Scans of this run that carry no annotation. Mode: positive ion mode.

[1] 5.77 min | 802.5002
203.1433 4
219.1745 100
220.1776 68
729.4644 7
785.5276 41

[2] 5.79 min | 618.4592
88.1130 20
97.0976 4
147.1181 4
149.0241 4
161.1312 4
369.3507 100
369.3854 5
370.3593 5
391.2760 5
391.2961 6
541.4158 6
583.4358 4
600.4860 4
601.4500 11

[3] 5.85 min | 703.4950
125.0006 6
184.0737 100
685.5623 12
701.3145 8

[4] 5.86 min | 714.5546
184.0727 35
219.1752 5
255.1392 5
502.4976 5
520.5040 5
542.4895 22
602.3216 6
666.4800 38
685.0223 7
703.5750 100
704.5859 4
714.5587 85

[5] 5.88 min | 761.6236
184.0735 26
703.5730 100
761.6146 18

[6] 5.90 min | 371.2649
59.0616 7
86.0985 3
118.9238 5
129.0548 5
162.9465 25
180.9539 4
239.1470 3
240.0225 4
259.1996 2
264.2646 17
354.3697 22
362.2590 29
362.7550 3
371.2647 100

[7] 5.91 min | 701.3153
184.0756 100
339.2825 8
340.2872 39
383.3305 100
666.4987 31
666.5297 8

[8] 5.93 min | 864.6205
184.0734 13
804.5135 4
806.5672 100
846.6016 10
864.6127 58

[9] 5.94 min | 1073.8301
627.5403 1
666.5060 1
683.5179 1
722.5502 7
723.0396 1
725.5551 4
726.5656 1
727.5474 1
743.5007 1
782.5552 1
804.5534 1
1020.6872 1
1055.7679 1
1073.8289 100

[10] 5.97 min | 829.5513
184.0724 10
185.0750 1
645.4897 1
646.4808 8
769.4818 1
770.4752 10
811.5995 35
826.9149 1
829.5503 100

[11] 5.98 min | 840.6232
184.0726 17
782.5656 100
822.5947 23

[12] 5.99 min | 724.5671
261.2213 23
369.3676 13
371.2266 26
383.3249 21
411.3122 18
433.2938 29
451.3048 17
551.4969 17
573.4857 56
671.5219 100
689.5319 86
706.5146 27
707.4894 15
707.5164 37

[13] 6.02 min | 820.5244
184.0718 2
293.2120 4
369.3499 3
493.3863 6
521.3431 8
547.3609 2
631.4910 7
761.4516 10
767.5776 3
785.5895 5
802.6022 2
803.5620 1
803.5974 3
820.5262 100

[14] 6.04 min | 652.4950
243.2114 3
261.2223 9
335.2583 12
339.2898 21
599.5034 69
617.5138 100

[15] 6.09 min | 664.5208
161.1340 4
243.2117 3
295.1132 13
296.1451 5
365.2254 9
365.2436 6
367.3505 6
369.3578 100
395.2592 4
604.4384 10
646.4523 5
646.5026 5
647.4790 27
647.5482 25

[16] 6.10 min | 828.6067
184.0732 10
623.4989 10
645.4820 79
769.4761 100
770.5630 9
810.6024 23

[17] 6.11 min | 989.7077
219.1752 6
346.1723 2
564.3432 7
636.4879 2
743.4501 1
782.4913 3
799.5071 8
826.5894 3
900.6604 3
918.6641 13
936.6810 14
936.7662 1
954.6683 2
989.6941 100

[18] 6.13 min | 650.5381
277.2159 7
285.2205 4
313.2724 11
339.2894 7
369.3501 4
615.4980 100
633.5062 23

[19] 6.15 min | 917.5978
217.1581 3
219.1744 20
307.1162 2
362.1690 4
363.1783 2
524.2711 2
525.2880 4
564.3439 11
581.3445 4
687.3878 4
742.4427 4
743.4454 8
799.5060 48
917.5922 100

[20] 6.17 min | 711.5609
59.0614 46
219.1824 40
369.3492 60
370.3515 44
383.3305 100
384.3359 86
384.3610 36
437.2825 29
592.5101 47
614.4824 41
651.1502 70
652.5148 47
676.5719 28
694.5308 24

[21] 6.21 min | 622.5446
59.0649 6
184.0763 1
223.0495 5
254.1405 2
327.2928 1
336.1765 1
369.3506 27
454.1691 3
510.1736 7
510.1877 3
566.2350 7
622.5496 100

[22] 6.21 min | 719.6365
184.0740 100
185.0768 34
186.0782 14
701.5854 5
717.2925 4

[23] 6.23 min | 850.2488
223.0636 3
281.0502 6
297.0840 3
341.0175 9
355.0717 33
359.0294 3
371.1010 28
429.0893 17
445.1195 19
503.1087 5
519.1321 4
802.5351 2
815.2158 14
850.2509 100

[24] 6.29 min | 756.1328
135.1144 8
184.0735 100
184.0942 5
351.2478 6
367.3200 14
367.3427 5
368.3373 29
369.3485 59
370.3495 35
736.5778 7
748.5744 9

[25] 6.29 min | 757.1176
184.0730 100
367.3351 17
369.3533 18
370.3555 18
478.3216 29
490.8002 12
502.3248 9
516.5108 15
534.5215 12
575.4974 13
628.9304 20
664.2513 10
696.4677 21
754.6064 15

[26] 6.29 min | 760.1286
125.0001 5
184.0733 100
185.0762 24
186.0771 4
757.1282 3

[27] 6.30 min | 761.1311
124.9998 4
184.0734 100
185.0765 33
186.0780 15

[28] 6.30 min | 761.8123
125.0001 3
184.0736 100
185.0765 49
186.0778 38
187.0800 5
758.5683 3
759.1284 6

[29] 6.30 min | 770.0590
184.0732 7
579.5317 14
580.5374 100
581.5415 14
721.4719 3
752.5503 6
758.5652 21
759.5732 15
770.0575 5

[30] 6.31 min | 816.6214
184.0733 13
758.5687 100
816.6226 22

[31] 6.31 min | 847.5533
184.0742 10
217.1573 4
219.1744 14
363.1756 4
564.3432 8
581.3550 5
687.3865 5
742.4442 4
743.4455 6
758.5629 7
759.5742 26
760.5748 100
799.5121 29
847.5577 41

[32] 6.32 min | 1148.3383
184.0735 8
579.5354 4
721.4696 4
758.5663 96
759.5737 12
780.5470 100
781.5594 8
784.5830 3
1148.3335 72

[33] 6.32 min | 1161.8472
184.0739 13
758.5682 100
759.5688 40
780.5389 11
780.5589 7
781.5496 17
782.5629 61
783.5673 29
784.5798 6
784.6127 8
804.5550 8
806.5592 12
808.5830 33
1161.8342 67

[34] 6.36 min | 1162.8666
184.0731 12
758.5665 100
759.5689 51
760.5732 6
780.5493 6
781.5436 4
782.5673 17
783.5722 9
784.5806 29
785.5878 12
808.5825 40
809.5848 22

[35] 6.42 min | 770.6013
184.0736 5
367.2129 3
369.3506 33
579.5331 14
580.5352 22
581.5393 100
717.5431 4
735.5527 6
753.5510 13
759.5716 3

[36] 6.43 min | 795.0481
184.0741 13
369.3492 4
579.5325 100
758.5732 6
759.5668 3
778.5546 14
780.5510 4
781.5495 4
782.5651 4
784.5829 19
785.5912 18
786.5912 19
787.5946 12
788.5984 3

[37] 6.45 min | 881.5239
184.0740 30
185.0725 19
780.5606 23
782.5522 53
784.5719 40
806.5506 37
808.5682 54
821.5244 32
846.6128 22
863.6371 33
863.6537 84
863.7087 26
864.4432 100
864.6428 49

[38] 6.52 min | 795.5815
579.5317 100
778.5546 18
784.5801 5
795.5832 44

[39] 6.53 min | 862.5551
219.1741 62
220.1773 25
362.1706 9
363.1768 8
525.2803 10
565.3441 19
582.3465 7
633.3312 11
687.3780 9
743.4420 17
744.4484 26
780.5516 7
799.5104 14
800.5110 100

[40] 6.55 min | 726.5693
289.1786 4
307.1890 17
358.2280 4
367.3352 24
369.3485 22
383.3235 7
385.3468 16
575.4376 5
577.5055 5
691.5056 7
691.5307 15
708.5536 4
709.5396 14
726.5696 100

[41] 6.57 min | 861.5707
219.1739 35
363.1792 4
524.2760 4
525.2850 4
564.3419 9
581.3413 5
632.3209 4
686.3730 5
742.4383 5
743.4448 10
782.5048 6
798.5054 5
799.5069 42
861.5750 100

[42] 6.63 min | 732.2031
184.0735 100
185.0764 9
714.5903 3

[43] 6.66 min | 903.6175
217.1606 9
219.1748 75
468.2112 12
519.2022 20
524.2753 55
575.2551 13
630.3111 12
631.3255 46
686.3768 10
687.3896 22
742.4401 16
743.4495 18
843.5748 10
903.6194 100

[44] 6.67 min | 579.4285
57.0743 1
147.1195 1
211.0928 10
369.3475 6
369.3765 1
370.3495 2
414.9933 4
579.4364 100

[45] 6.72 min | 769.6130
184.0740 42
185.0764 5
760.5832 100
761.5865 88
762.5895 3

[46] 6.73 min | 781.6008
184.0733 57
185.0770 8
369.3506 13
370.3539 10
504.3484 6
579.5291 7
598.4822 8
722.4814 11
728.5788 6
735.5742 5
760.5831 100
761.5851 84
762.5895 7
764.5384 9

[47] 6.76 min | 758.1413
184.0730 100
369.3472 8
370.3527 13
756.1218 3

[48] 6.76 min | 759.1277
184.0731 100
185.0766 8
370.3578 5

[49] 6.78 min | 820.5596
184.0730 48
761.5820 17
762.5892 100
782.5648 7
783.5653 4

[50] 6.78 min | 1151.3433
184.0723 5
723.4818 5
760.5826 100
761.5894 48
782.5657 74
783.5622 5
783.5872 4
786.6062 6
1151.3539 78

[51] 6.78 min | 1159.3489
184.0724 3
369.3535 1
478.3312 2
504.3382 1
760.5823 19
761.5862 26
762.5863 19
763.5901 6
764.6019 1
779.5660 2
786.5983 1
796.6235 1
798.5906 2
1159.3472 100

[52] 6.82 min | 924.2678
184.0724 2
223.0635 1
267.0002 2
281.0510 4
341.0190 6
355.0690 22
371.1010 22
429.0869 18
445.1177 14
519.1460 3
834.5856 4
864.5067 2
889.2252 12
924.2623 100

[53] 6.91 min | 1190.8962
184.0732 8
786.5972 100
787.6015 18
808.5771 39
809.5825 22
810.5971 38
811.6006 3
1190.8804 36

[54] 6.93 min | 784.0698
184.0723 100
185.0767 7
369.3499 9
397.3812 4
760.5802 6
761.5798 7
762.5789 16
762.6328 4
763.5776 5
764.6039 5

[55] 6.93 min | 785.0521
125.0010 3
184.0722 100
185.0766 8
369.3485 18
381.1971 4
397.3776 5
723.4977 3
749.5403 4
760.5828 6
760.6155 4
761.5711 10
782.5350 3
782.5629 4
782.5912 5

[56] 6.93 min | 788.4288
124.9996 5
184.0727 100
185.0755 48
186.0770 21
786.0643 11

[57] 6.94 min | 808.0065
184.0733 45
185.0755 4
786.5967 100
787.6004 100
788.6014 26

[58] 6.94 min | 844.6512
184.0730 11
786.5975 100
844.6505 18

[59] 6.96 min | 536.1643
147.0657 8
149.0454 5
221.0840 5
223.0638 3
281.0511 73
299.0627 16
326.9669 16
341.0195 10
344.9794 2
415.0352 23
503.1064 32
519.1378 25
536.1635 100

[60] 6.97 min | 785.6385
184.0725 100
185.0767 9
369.3499 13
370.3535 13
768.5817 3

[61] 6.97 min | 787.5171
86.0984 3
125.0010 8
184.0741 100
184.9631 5
185.0769 42
524.3702 3
525.3732 5
785.0746 24

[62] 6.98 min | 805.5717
184.0751 2
185.0766 1
502.3294 10
504.3097 1
506.3617 8
603.5321 4
663.4380 4
664.2599 1
665.4485 1
765.4639 2
786.6013 4
787.6001 5
788.6061 2
805.5718 100

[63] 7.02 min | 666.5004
161.1340 5
367.3272 3
369.3509 100
421.2894 6
649.4858 8
649.5462 4
666.5097 54

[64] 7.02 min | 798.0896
184.0733 100
185.0771 3
369.3515 7
502.3295 9
506.3569 4
625.5134 10
626.5256 4
749.5060 12
750.5095 12
786.5966 88
787.5999 82
788.5990 7
798.0838 35

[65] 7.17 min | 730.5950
184.0747 20
237.0765 44
367.3358 100
369.3540 87
370.3477 13
371.3593 19
383.3241 14
385.3434 42
589.5369 16
681.1827 19
695.5367 19
695.5875 30
712.5602 21
713.5670 23

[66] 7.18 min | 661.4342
109.1013 1
369.3470 1
383.3248 3
383.3436 5
437.1808 3
493.2544 11
549.2836 3
549.3103 19
605.3725 32
661.4319 100

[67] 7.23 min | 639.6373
88.1127 43
223.0500 4
264.2702 10
369.3513 4
370.3515 16
510.1898 10
510.2692 6
534.5164 22
552.5316 11
566.2454 11
566.3540 6
622.3120 55
622.4078 18
639.6390 100

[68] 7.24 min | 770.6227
184.0733 16
317.2114 5
335.2207 7
369.3516 100
603.4802 4
617.4924 4
685.5558 7
703.5629 10
762.5973 15

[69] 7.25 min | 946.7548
493.3932 5
529.3889 5
611.4661 12
629.4722 7
753.6068 4
769.6002 6
779.6191 16
793.6302 24
811.6359 13
875.7108 23
886.5709 4
893.7195 90
911.7236 30
946.7631 100

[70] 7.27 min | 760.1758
125.0003 3
184.0743 100
185.0775 4
579.5319 4

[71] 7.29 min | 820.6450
184.0739 16
762.5984 100

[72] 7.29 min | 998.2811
267.0005 1
281.0510 4
341.0177 4
355.0698 15
359.0296 2
371.1003 15
429.0888 13
445.1188 9
503.1053 5
519.1406 3
945.6959 3
963.2402 12
963.6798 2
998.2852 100

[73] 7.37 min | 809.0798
184.0736 46
509.3750 10
577.5214 11
579.5306 11
580.5357 47
625.5012 17
625.5680 31
720.5472 11
721.5593 20
749.5561 31
774.5731 12
784.5839 30
788.6105 100
789.6196 14

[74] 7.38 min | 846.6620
184.0734 11
759.5653 3
788.6122 100
846.6509 53

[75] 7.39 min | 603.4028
59.0652 7
88.1121 53
147.1166 18
201.1619 9
243.2103 3
245.2295 14
257.2200 11
279.1170 35
369.3451 53
369.3695 28
370.3582 100
484.3601 14
543.4362 56
586.4382 46

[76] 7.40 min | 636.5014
135.1189 3
147.1157 4
161.1310 3
251.1261 3
337.2663 4
338.2739 7
339.2785 5
369.3505 100
601.5085 63
619.5164 34
636.5043 26

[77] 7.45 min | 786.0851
184.0741 100
767.6432 4

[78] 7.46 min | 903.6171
219.1748 23
362.1752 3
564.3488 6
581.3430 3
594.4581 3
632.3286 5
742.4389 5
743.4438 9
782.5089 4
799.5079 41
816.6336 12
850.6951 100
868.7063 10
903.6246 75

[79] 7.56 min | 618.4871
135.1179 4
147.1203 2
161.0937 4
161.1341 1
175.1479 5
189.0912 4
193.1998 7
249.1120 4
250.1430 18
369.3532 26
391.2905 2
558.4465 2
600.5184 3
618.4819 100

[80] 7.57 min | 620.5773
117.0908 5
151.0954 4
177.1149 5
230.2469 14
315.2820 4
315.2971 4
369.3455 12
369.3658 5
371.3608 6
525.2091 5
537.2463 4
602.4863 4
603.3318 8
620.5837 100

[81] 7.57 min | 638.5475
88.1139 21
369.3531 31
383.3678 3
453.1223 2
509.1822 10
565.2430 4
578.4366 2
585.5936 2
603.5745 2
621.3105 24
621.4860 2
621.5370 3
636.5114 2
638.5510 100

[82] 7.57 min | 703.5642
147.1203 1
184.0733 5
299.1945 2
317.2092 5
335.2216 4
367.3378 2
368.1693 2
369.3524 40
370.3523 10
383.3275 12
384.3342 14
685.5519 7
686.5566 10
703.5604 100

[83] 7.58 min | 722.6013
367.3372 60
369.3517 100
370.3549 57
371.3629 34
384.3315 16
385.3396 20
449.3293 14
575.5006 69
579.5339 11
581.5446 68
669.5579 45
686.5509 11
687.5554 40
705.5783 41

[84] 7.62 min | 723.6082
59.0634 9
301.2166 8
369.3497 66
370.3546 77
371.3561 15
372.3577 8
495.2630 19
551.3259 18
576.4984 12
607.3834 29
663.4487 100
670.5596 55
688.5696 42
706.5824 11

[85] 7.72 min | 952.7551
573.4868 9
575.4988 5
643.4630 4
899.7090 100
917.7252 11

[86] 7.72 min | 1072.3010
281.0515 3
341.0218 4
355.0697 13
371.1049 12
429.0898 10
445.1149 8
445.1342 3
503.1093 5
663.4494 5
664.4515 15
665.4539 8
681.4767 4
1037.2604 11
1072.2996 100

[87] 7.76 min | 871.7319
184.0730 15
811.6532 3
813.6792 100
871.7257 30

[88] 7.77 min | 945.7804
59.0634 2
219.1749 1
293.2104 1
578.5198 2
618.5103 2
632.4998 2
646.4732 3
874.6913 2
885.6302 14
892.7001 7
910.7161 12
928.7195 3
928.7440 1
945.7713 100

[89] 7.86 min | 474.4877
59.0653 4
85.1011 2
88.1147 4
89.0625 13
107.0710 78
275.2608 35
289.2770 26
377.3235 20
414.2751 19
414.3082 5
439.3789 20
457.4639 61
474.4922 100

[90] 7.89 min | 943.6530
219.1739 72
362.1728 8
564.3400 15
576.5034 13
632.3237 9
688.3932 8
743.4437 7
782.5046 7
799.5102 37
826.5254 6
890.7114 10
908.7104 23
926.7071 12
943.6538 100

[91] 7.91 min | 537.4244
81.0733 4
179.1720 6
189.1593 6
215.1784 8
281.0509 6
282.0479 10
369.3506 100
504.1115 12

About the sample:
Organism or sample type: Rattus norvegicus
Sample: genotype: high capacity runner; feeding state: Fast; method: reversed phase LC-QTOF; treatment: caloric restriction 40%; material: plasma; time: 52 weeks of diet
Project: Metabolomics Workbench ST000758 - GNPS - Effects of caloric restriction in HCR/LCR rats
